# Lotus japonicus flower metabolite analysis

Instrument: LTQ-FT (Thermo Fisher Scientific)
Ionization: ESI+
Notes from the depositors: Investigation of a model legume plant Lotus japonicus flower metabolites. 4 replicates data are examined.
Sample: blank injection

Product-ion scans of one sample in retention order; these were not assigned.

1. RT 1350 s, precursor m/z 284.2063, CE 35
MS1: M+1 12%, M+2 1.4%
vs [70-100%] | 239.147
w [0-10%] | 240.238

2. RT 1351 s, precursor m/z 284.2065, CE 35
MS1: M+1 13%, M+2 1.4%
vs [70-100%] | 239.107
w [0-10%] | 240.203

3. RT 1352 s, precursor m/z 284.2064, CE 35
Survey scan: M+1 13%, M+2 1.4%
vs [70-100%] | 239.110
w [0-10%] | 240.212

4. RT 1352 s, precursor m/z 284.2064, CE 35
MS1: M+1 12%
vs [70-100%] | 239.112
w [0-10%] | 240.227

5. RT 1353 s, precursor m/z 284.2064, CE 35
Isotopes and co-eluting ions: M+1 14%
vs [70-100%] | 239.098
w [0-10%] | 240.201

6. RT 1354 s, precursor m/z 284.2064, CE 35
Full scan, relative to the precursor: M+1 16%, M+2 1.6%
vs [70-100%] | 239.126
w [0-10%] | 240.236

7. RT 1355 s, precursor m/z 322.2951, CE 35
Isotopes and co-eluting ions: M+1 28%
vs [70-100%] | 277.025; 280.091; 280.968
s [30-70%] | 249.124; 274.963; 275.977; 303.268; 305.063
m [10-30%] | 149.056; 190.880; 208.976; 239.809; 263.011; 269.150; 278.043; 279.298; 282.015; 287.153; 304.224; 317.679
w [0-10%] | 156.064; 177.033; 258.008; 259.201; 260.935; 265.098; 282.954; 314.933

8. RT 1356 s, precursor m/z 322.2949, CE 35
vs [70-100%] | 277.076; 279.932
s [30-70%] | 249.114; 274.869; 281.012; 282.004; 303.734; 305.096
m [10-30%] | 148.939; 250.075; 258.934; 266.106; 276.101; 278.049; 279.258; 287.243; 294.857; 302.997
w [0-10%] | 124.922; 156.138; 191.076; 209.081; 239.240; 267.262; 269.281; 291.054; 297.191; 308.995

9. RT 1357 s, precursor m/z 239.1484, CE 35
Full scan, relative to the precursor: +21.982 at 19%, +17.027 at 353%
vs [70-100%] | 195.111
m [10-30%] | 133.166
w [0-10%] | 89.103; 177.078

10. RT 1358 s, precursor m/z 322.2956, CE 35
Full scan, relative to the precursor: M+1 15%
vs [70-100%] | 277.037; 280.948; 303.154
s [30-70%] | 149.065; 249.152; 276.040; 279.912; 304.126; 305.158
m [10-30%] | 130.136; 177.063; 190.966; 209.006; 259.089; 274.965; 278.043; 281.962; 298.141
w [0-10%] | 156.006; 217.215; 236.881; 261.227; 265.131; 285.334; 287.321; 288.223; 290.341; 299.723

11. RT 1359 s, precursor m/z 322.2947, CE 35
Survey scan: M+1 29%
vs [70-100%] | 277.013; 281.005
s [30-70%] | 279.786; 303.158; 305.232
m [10-30%] | 149.034; 191.082; 237.280; 249.152; 269.085; 274.789; 275.864; 282.109; 304.059
w [0-10%] | 161.066; 189.071; 192.778; 235.090; 245.079; 247.003; 258.852; 262.199; 265.245; 278.081; 284.924; 288.837; 297.765; 306.034

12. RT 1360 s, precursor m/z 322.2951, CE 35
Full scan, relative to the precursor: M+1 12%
vs [70-100%] | 279.897; 280.949; 305.072
s [30-70%] | 149.178; 249.020; 274.930; 276.148; 276.957; 303.045
m [10-30%] | 190.934; 263.177; 266.081; 282.236; 287.138; 297.254; 298.184; 304.092
w [0-10%] | 121.114; 130.172; 156.199; 196.189; 207.239; 208.758; 264.921; 285.319; 294.969; 299.066; 307.706

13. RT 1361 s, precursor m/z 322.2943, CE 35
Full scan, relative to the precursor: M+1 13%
vs [70-100%] | 280.991
s [30-70%] | 149.032; 276.178; 277.163; 279.905; 281.983; 303.077; 305.049
m [10-30%] | 190.985; 209.046; 249.195; 266.255; 274.939; 278.166; 287.127; 294.958; 304.094
w [0-10%] | 162.973; 174.889; 188.941; 217.229; 220.989; 231.053; 245.297; 258.125; 285.751; 292.681; 299.216

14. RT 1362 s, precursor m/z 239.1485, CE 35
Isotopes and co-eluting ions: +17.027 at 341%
vs [70-100%] | 195.079
w [0-10%] | 177.108

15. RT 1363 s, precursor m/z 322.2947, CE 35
vs [70-100%] | 279.837
s [30-70%] | 275.105; 276.130; 277.123; 280.952; 282.036; 303.109
m [10-30%] | 149.052; 209.175; 249.021; 269.227; 287.199; 304.036; 305.123
w [0-10%] | 130.093; 156.046; 175.131; 220.949; 237.195; 251.055; 253.011; 259.231; 265.296; 266.290; 269.991; 285.966; 305.827; 320.776

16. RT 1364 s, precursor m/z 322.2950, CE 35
vs [70-100%] | 277.083; 279.784; 280.893; 303.059
s [30-70%] | 275.012; 275.995; 281.958; 304.168; 305.056
m [10-30%] | 149.128; 156.107; 190.958; 249.148; 277.927; 287.093; 298.775; 299.800
w [0-10%] | 177.124; 213.101; 215.026; 240.033; 257.993; 265.032; 269.267; 285.268; 295.187; 297.780; 312.314

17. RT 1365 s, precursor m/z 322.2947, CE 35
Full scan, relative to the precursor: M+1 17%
vs [70-100%] | 276.986; 280.957
s [30-70%] | 280.033; 282.001; 303.189; 305.016
m [10-30%] | 149.179; 190.970; 208.953; 249.108; 258.898; 263.095; 269.225; 275.012; 275.873; 279.156; 287.182; 297.363; 299.820; 304.148
w [0-10%] | 155.091; 193.190; 225.214; 265.208; 278.100; 295.219; 298.823; 308.089

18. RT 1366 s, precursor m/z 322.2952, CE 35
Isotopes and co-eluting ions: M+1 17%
vs [70-100%] | 280.992
s [30-70%] | 249.091; 276.026; 277.010; 280.185; 282.038; 303.162; 305.169
m [10-30%] | 148.955; 209.019; 275.085; 278.071; 279.280; 287.105; 304.076
w [0-10%] | 130.135; 158.065; 191.014; 221.212; 229.081; 230.981; 241.261; 247.038; 250.195; 265.183; 266.108; 269.176; 295.030

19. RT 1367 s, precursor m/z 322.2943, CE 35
vs [70-100%] | 277.318; 280.927
s [30-70%] | 276.716; 280.259; 282.068; 303.044; 304.959
m [10-30%] | 149.033; 190.876; 249.126; 269.162; 275.114; 279.264; 285.286; 294.901; 300.931; 304.200
w [0-10%] | 129.983; 133.137; 156.133; 159.174; 177.117; 219.154; 250.146; 260.929; 265.134; 299.818; 305.969

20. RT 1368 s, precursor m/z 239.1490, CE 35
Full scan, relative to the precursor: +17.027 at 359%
vs [70-100%] | 195.091
m [10-30%] | 133.175
w [0-10%] | 89.054; 177.098; 193.025

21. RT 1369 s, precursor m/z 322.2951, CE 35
vs [70-100%] | 281.019; 303.212
s [30-70%] | 277.007; 279.844; 282.035; 305.105
m [10-30%] | 149.060; 209.203; 217.092; 249.096; 275.078; 276.097; 287.054; 295.082; 305.996
w [0-10%] | 154.009; 155.908; 180.057; 191.001; 205.089; 239.279; 250.303; 250.982; 267.337; 278.170; 286.067; 292.145; 297.685

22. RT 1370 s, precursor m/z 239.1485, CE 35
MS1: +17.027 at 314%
vs [70-100%] | 195.107
m [10-30%] | 133.116
w [0-10%] | 89.095; 177.105

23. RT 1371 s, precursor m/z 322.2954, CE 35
vs [70-100%] | 277.023; 281.020; 303.169
s [30-70%] | 249.037; 274.989; 276.123; 279.987; 282.025; 304.027; 305.033
m [10-30%] | 149.095; 156.110; 191.211; 262.054; 269.326; 278.167; 279.096; 299.181; 305.802
w [0-10%] | 115.996; 167.065; 210.028; 252.057; 259.190; 266.113; 273.058; 284.997; 298.191

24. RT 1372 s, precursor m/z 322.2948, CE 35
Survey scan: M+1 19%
vs [70-100%] | 280.933; 305.115
s [30-70%] | 149.072; 274.975; 275.874; 277.035; 280.225; 282.022; 303.226; 304.087
m [10-30%] | 130.039; 156.165; 191.117; 209.014; 259.140; 269.159; 287.090
w [0-10%] | 116.124; 149.975; 254.839; 260.293; 260.947; 265.063; 266.333; 273.290; 274.072; 293.236; 295.134

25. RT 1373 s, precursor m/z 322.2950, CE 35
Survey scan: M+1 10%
vs [70-100%] | 277.114; 280.976; 303.178; 305.065
s [30-70%] | 249.012; 275.010; 276.184; 282.168; 304.131
m [10-30%] | 149.084; 156.047; 209.052; 220.823; 228.957; 250.291; 251.215; 252.849; 262.964; 269.261; 279.081; 279.966; 287.230; 294.022
w [0-10%] | 192.058; 193.204; 260.971; 292.703; 298.813

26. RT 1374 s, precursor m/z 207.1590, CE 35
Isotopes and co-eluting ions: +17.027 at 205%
vs [70-100%] | 151.068
s [30-70%] | 133.048
m [10-30%] | 145.051

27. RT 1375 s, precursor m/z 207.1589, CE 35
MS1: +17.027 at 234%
vs [70-100%] | 151.063
s [30-70%] | 133.129; 145.144

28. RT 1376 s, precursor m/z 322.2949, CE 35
vs [70-100%] | 277.125; 280.927
s [30-70%] | 149.054; 276.067; 280.059; 282.108; 303.063; 305.041
m [10-30%] | 156.203; 190.802; 249.246; 265.258; 275.033; 279.053; 287.103; 304.190
w [0-10%] | 125.037; 195.175; 207.229; 220.996; 224.232; 229.019; 251.098; 259.130; 269.009; 278.133; 284.953; 298.124

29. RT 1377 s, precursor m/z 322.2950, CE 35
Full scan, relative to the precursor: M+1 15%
vs [70-100%] | 277.024; 280.115; 280.960
s [30-70%] | 249.085; 275.078; 282.085; 303.119; 304.083; 305.029
m [10-30%] | 149.097; 191.072; 208.993; 266.220; 269.108; 276.175; 285.289; 297.353
w [0-10%] | 116.142; 124.999; 161.995; 203.206; 250.236; 260.205; 262.982; 279.082; 287.293; 298.221; 301.093

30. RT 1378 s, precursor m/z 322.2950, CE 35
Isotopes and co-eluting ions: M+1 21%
vs [70-100%] | 279.925; 280.955
s [30-70%] | 275.333; 275.973; 277.100; 282.036; 303.149; 304.008; 305.138
m [10-30%] | 149.131; 156.137; 191.014; 249.143; 269.312; 286.937; 292.215; 294.982
w [0-10%] | 130.096; 175.070; 206.970; 209.075; 239.299; 245.307; 272.043; 278.175; 284.983; 292.890; 297.133

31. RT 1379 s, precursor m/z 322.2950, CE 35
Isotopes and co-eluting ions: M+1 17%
vs [70-100%] | 279.883; 280.832; 303.192
s [30-70%] | 149.192; 249.078; 276.220; 277.110; 304.088; 305.145
m [10-30%] | 156.090; 209.031; 275.038; 277.925; 282.187
w [0-10%] | 214.833; 219.171; 229.198; 233.130; 259.091; 259.892; 266.274; 283.231; 285.276; 289.144; 295.174; 301.044; 306.210; 311.762

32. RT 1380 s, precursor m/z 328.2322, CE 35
vs [70-100%] | 283.175
m [10-30%] | 284.170

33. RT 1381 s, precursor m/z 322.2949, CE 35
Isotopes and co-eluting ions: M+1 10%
vs [70-100%] | 277.144; 280.949
s [30-70%] | 249.213; 274.999; 276.074; 280.110; 281.940; 303.138; 304.148; 305.221
m [10-30%] | 149.170; 156.120; 190.872; 263.155; 264.990; 287.347; 294.900
w [0-10%] | 130.160; 192.974; 208.790; 217.045; 254.910; 263.862; 266.728; 284.924; 299.845; 306.013; 320.770

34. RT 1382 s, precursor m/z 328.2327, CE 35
vs [70-100%] | 283.134
m [10-30%] | 284.108

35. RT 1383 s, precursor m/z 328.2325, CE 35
vs [70-100%] | 283.184
m [10-30%] | 284.165

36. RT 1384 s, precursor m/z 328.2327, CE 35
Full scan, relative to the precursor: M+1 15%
vs [70-100%] | 283.171
m [10-30%] | 284.183

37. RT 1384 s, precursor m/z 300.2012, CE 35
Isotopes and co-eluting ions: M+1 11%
vs [70-100%] | 283.149
w [0-10%] | 284.265

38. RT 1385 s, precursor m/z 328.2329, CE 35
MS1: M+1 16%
vs [70-100%] | 283.118
m [10-30%] | 284.239

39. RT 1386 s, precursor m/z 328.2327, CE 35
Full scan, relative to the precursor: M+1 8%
vs [70-100%] | 283.136
m [10-30%] | 284.156

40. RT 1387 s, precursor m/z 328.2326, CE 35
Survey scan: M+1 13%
vs [70-100%] | 283.093
m [10-30%] | 284.154

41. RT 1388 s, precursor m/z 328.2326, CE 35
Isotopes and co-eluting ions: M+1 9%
vs [70-100%] | 283.175
m [10-30%] | 284.198

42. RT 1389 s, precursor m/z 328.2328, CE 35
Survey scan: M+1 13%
vs [70-100%] | 283.197
m [10-30%] | 284.183

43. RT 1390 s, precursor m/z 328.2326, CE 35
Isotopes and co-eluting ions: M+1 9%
vs [70-100%] | 283.143
m [10-30%] | 284.116

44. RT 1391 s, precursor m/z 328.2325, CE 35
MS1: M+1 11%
vs [70-100%] | 283.098
m [10-30%] | 284.211

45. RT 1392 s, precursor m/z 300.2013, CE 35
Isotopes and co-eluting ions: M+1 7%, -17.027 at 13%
vs [70-100%] | 283.153
w [0-10%] | 284.289

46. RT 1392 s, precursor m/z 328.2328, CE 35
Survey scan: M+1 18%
vs [70-100%] | 283.159
m [10-30%] | 284.170

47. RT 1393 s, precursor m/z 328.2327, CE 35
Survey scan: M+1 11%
vs [70-100%] | 283.169
w [0-10%] | 284.163

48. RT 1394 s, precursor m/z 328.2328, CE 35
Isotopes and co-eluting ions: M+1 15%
vs [70-100%] | 283.172
m [10-30%] | 284.147

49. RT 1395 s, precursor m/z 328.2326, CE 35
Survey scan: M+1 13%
vs [70-100%] | 283.143
w [0-10%] | 284.172

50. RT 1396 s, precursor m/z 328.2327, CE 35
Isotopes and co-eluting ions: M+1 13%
vs [70-100%] | 283.180
m [10-30%] | 284.296

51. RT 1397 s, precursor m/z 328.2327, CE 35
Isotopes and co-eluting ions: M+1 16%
vs [70-100%] | 283.113
m [10-30%] | 284.114
